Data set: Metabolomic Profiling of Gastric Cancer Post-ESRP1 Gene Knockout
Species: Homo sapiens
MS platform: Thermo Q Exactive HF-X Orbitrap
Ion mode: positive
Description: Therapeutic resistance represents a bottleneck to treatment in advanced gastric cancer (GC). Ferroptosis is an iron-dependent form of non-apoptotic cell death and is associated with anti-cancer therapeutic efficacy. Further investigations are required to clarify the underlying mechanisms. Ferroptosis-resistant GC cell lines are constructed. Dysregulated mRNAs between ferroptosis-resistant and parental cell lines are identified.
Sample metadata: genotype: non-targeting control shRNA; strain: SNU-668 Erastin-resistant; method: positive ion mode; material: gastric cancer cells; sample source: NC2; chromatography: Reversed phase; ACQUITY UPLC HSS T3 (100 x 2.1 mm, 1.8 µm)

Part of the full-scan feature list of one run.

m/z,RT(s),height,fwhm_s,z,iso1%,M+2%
546.3986,379,4.0e6,3,1,34,-
84.0668,379,3.7e6,17,-,-,-
551.3542,379,3.4e6,3,-,-,-
524.2736,379,2.8e6,3,-,-,-
457.3120,379,2.7e6,3,-,-,-
459.3278,379,2.7e6,3,-,-,-
540.2480,379,1.1e6,2,-,-,-
369.2600,379,1.3e7,4,1,20,-
487.3590,379,8.8e6,4,1,28,-
237.1454,379,8.2e6,4,-,-,-
298.2734,379,7.3e6,5,1,18,-
427.3019,379,6.6e6,4,1,29,-
320.2553,379,5.9e6,4,1,23,-
163.0724,379,5.6e6,4,-,-,-
516.3047,379,5.4e6,2,1,29,-
337.2730,379,2.9e6,6,-,-,-
179.1037,379,1.9e6,5,-,-,-
308.2940,379,1.9e6,4,-,-,-
336.2292,379,1.8e6,5,-,-,-
267.1560,379,1.7e6,4,-,-,-
311.2184,379,1.6e6,4,-,-,-
258.2424,379,1.6e6,3,-,-,-
310.2063,379,1.5e6,7,-,-,-
567.3272,379,1.5e6,3,-,-,-
325.1977,379,1.0e6,2,-,-,-
88.0972,379,8.5e5,5,-,-,-
507.3287,380,4.2e6,3,-,-,-
214.1799,380,3.5e6,3,-,-,-
502.3727,380,3.1e6,3,-,-,-
528.3074,380,2.8e6,4,-,-,-
558.2943,380,2.7e6,5,-,-,-
214.2162,380,1.9e6,4,-,-,-
500.2739,380,1.8e6,5,-,-,-
784.5823,380,1.4e6,15,-,-,-
832.2388,380,1.3e6,7,-,-,-
478.2910,380,4.3e6,3,-,-,-
463.3022,380,4.2e6,3,-,-,-
84.0784,380,3.4e6,10,-,-,-
532.2781,380,2.9e6,6,-,-,-
217.1949,380,1.3e6,3,-,-,-
754.5368,381,3.4e6,13,1,53,-
235.2053,381,3.3e6,3,-,-,-
632.3574,381,1.7e6,3,-,-,-
644.4919,381,1.6e6,2,-,-,-
733.5550,381,1.4e6,12,-,-,-
703.5731,381,1.2e6,13,-,-,-
570.3542,381,1.2e6,4,-,-,-
349.1825,381,1.1e6,11,-,-,-
496.3294,381,1.1e6,4,-,-,-
445.3118,381,8.4e5,3,-,-,-
503.3172,381,8.1e5,3,-,-,-
542.3207,381,7.3e6,5,1,35,-
134.0712,381,3.8e6,25,-,-,-
531.2727,381,3.7e6,3,-,-,-
368.2190,381,3.0e6,4,-,-,-
170.1174,381,2.0e6,4,-,-,-
417.2450,381,1.5e6,14,-,-,-
728.5205,381,1.5e6,12,-,-,-
363.2887,381,1.5e6,4,-,-,-
458.3466,381,1.2e6,3,-,-,-
248.2450,381,1.1e6,11,-,-,-
127.1118,381,1.1e6,5,-,-,-
172.1330,382,1.1e7,4,1,9,-
456.4400,382,5.3e6,3,1,31,-
504.3071,382,3.1e6,4,-,-,-
74.0969,382,2.1e6,29,-,-,-
600.4664,382,1.8e6,2,-,-,-
123.9408,382,1.3e6,16,-,-,-
444.3315,382,9.6e5,5,-,-,-
558.4356,382,2.4e6,5,-,-,-
188.1279,382,2.4e6,2,-,-,-
352.2450,382,2.0e6,4,-,-,-
556.4405,382,1.9e6,4,-,-,-
328.3204,382,1.8e6,2,-,-,-
153.0909,382,1.0e6,3,-,-,-
88.1275,382,8.5e5,5,-,-,-
337.2341,383,8.0e6,3,1,16,-
139.1116,383,6.8e6,7,-,-,-
512.4147,383,2.5e6,3,-,-,-
359.2034,383,1.9e6,13,-,-,-
353.2081,383,1.8e6,5,-,-,-
436.2813,383,1.2e6,3,-,-,-
461.2714,383,1.1e6,6,-,-,-
500.4659,383,1.0e6,3,-,-,-
261.2208,383,1.2e7,4,1,26,-
339.2371,383,9.6e6,65,-,-,-
223.1538,383,1.8e6,12,-,-,-
482.3232,383,1.5e6,4,-,-,-
658.5079,383,1.4e6,2,-,-,-
122.0965,383,1.1e6,15,-,-,-
240.2321,384,5.5e6,3,-,-,-
516.2935,384,5.0e6,6,1,44,-
546.3541,384,3.7e6,5,1,46,-
371.1620,384,3.0e6,4,-,-,-
102.1320,384,2.4e6,15,-,-,-
243.2104,384,2.1e6,4,-,-,-
340.2833,384,2.0e6,3,-,-,-
528.4610,384,1.7e6,7,-,-,-
468.3884,384,1.5e6,3,-,-,-
465.3082,384,1.4e6,2,-,-,-
157.1222,384,1.2e6,10,-,-,-
472.4352,384,9.0e5,7,-,-,-
89.1158,384,5.6e6,30,-,-,-
429.3179,384,4.6e6,4,-,-,-
282.2602,384,2.3e6,9,-,-,-
387.1359,384,2.1e6,4,-,-,-
437.2339,384,1.6e6,15,-,-,-
282.2643,384,1.4e6,8,-,-,-
474.3512,384,1.3e6,5,-,-,-
516.3305,384,1.1e6,3,-,-,-
323.2937,384,9.1e5,4,-,-,-
281.1954,385,4.5e6,29,-,-,-
808.5813,385,3.9e6,13,1,70,-
508.3389,385,3.8e6,4,-,-,-
530.3217,385,2.2e6,3,-,-,-
282.2970,385,2.0e6,11,-,-,-
570.4564,385,2.0e6,3,-,-,-
424.2813,385,1.9e6,3,-,-,-
336.3254,385,1.7e6,2,-,-,-
614.4823,385,1.7e6,3,-,-,-
476.2737,385,1.5e6,3,-,-,-
352.3201,385,1.4e6,4,-,-,-
191.1211,385,1.2e6,4,-,-,-
488.2633,385,1.2e6,8,-,-,-
223.2053,385,1.1e6,2,-,-,-
744.5877,385,8.4e5,4,-,-,-
245.1355,385,1.3e7,16,1,14,-
339.2887,385,9.1e6,5,1,18,-
237.2209,385,8.6e6,3,1,14,-
284.2943,385,8.2e6,23,1,23,-
454.2916,385,4.6e6,3,-,-,-
780.5522,385,4.1e6,7,1,60,-
102.1467,385,2.2e6,20,-,-,-
526.4304,385,2.2e6,3,-,-,-
456.3237,385,1.6e6,23,-,-,-
113.1075,385,1.6e6,19,-,-,-
266.2472,385,1.6e6,4,-,-,-
144.1746,385,1.4e6,22,-,-,-
313.2736,385,1.1e6,3,-,-,-
81.0703,385,8.7e6,8,-,-,-
502.2898,385,7.2e6,4,-,-,-
484.4714,385,3.7e6,5,-,-,-
407.2760,385,3.6e6,4,-,-,-
385.2924,385,3.1e6,3,-,-,-
173.0783,385,2.6e6,21,-,-,-
518.2636,385,2.6e6,4,-,-,-
528.4974,385,2.1e6,7,-,-,-
102.1331,385,1.3e6,3,-,-,-
393.2085,385,1.3e6,13,-,-,-
114.8929,385,1.2e6,16,-,-,-
217.1045,385,1.1e6,6,-,-,-
482.4042,386,1.6e6,3,-,-,-
514.4819,386,1.3e6,8,-,-,-
462.2967,386,1.3e6,3,-,-,-
540.2454,386,1.2e6,2,-,-,-
533.5030,386,6.3e6,3,1,49,-
219.2104,386,4.3e6,5,-,-,-
357.2675,386,2.4e6,7,-,-,-
273.1667,386,2.3e6,13,-,-,-
123.0805,386,1.6e6,6,-,-,-
84.0679,386,1.3e6,7,-,-,-
282.1977,386,9.4e5,6,-,-,-
105.0701,387,1.4e7,4,1,7,-
210.1850,387,1.2e7,5,-,-,-
119.0856,387,1.1e7,10,-,-,-
397.2788,387,1.1e7,54,-,-,-
175.1479,387,1.0e7,4,1,18,-
163.1479,387,1.0e7,4,-,-,-
238.2163,387,7.3e6,4,-,-,-
182.1538,387,7.1e6,4,-,-,-
189.1635,387,6.0e6,5,1,15,-
165.1636,387,5.9e6,4,-,-,-
181.1584,387,4.8e6,4,-,-,-
165.1273,387,3.9e6,4,-,-,-
79.0547,387,3.7e6,4,-,-,-
340.2405,387,2.7e6,16,-,-,-
200.1643,387,2.3e6,5,-,-,-
443.3337,387,2.1e6,2,-,-,-
706.6322,387,2.0e6,4,-,-,-
86.0605,387,1.9e6,4,-,-,-
524.2972,387,1.9e6,5,-,-,-
122.1045,387,1.5e6,6,-,-,-
224.2005,387,1.2e7,4,1,14,-
161.1323,387,8.1e6,4,-,-,-
302.2446,387,6.6e6,3,-,-,-
184.0731,387,6.4e6,7,-,-,-
179.1792,387,5.2e6,4,-,-,-
479.3329,387,5.1e6,5,-,-,-
154.1225,387,4.2e6,3,-,-,-
151.1116,387,3.3e6,3,-,-,-
70.0660,387,2.5e6,4,-,-,-
82.9453,387,2.3e6,22,-,-,-
298.2218,387,2.2e6,20,-,-,-
140.1149,387,2.1e6,4,-,-,-
799.5432,387,2.0e6,4,-,-,-
140.1068,387,2.0e6,3,-,-,-
490.3727,387,1.5e6,5,-,-,-
196.2058,387,1.2e6,3,-,-,-
84.5077,387,9.9e5,6,-,-,-
118.0652,388,1.4e7,4,1,11,-
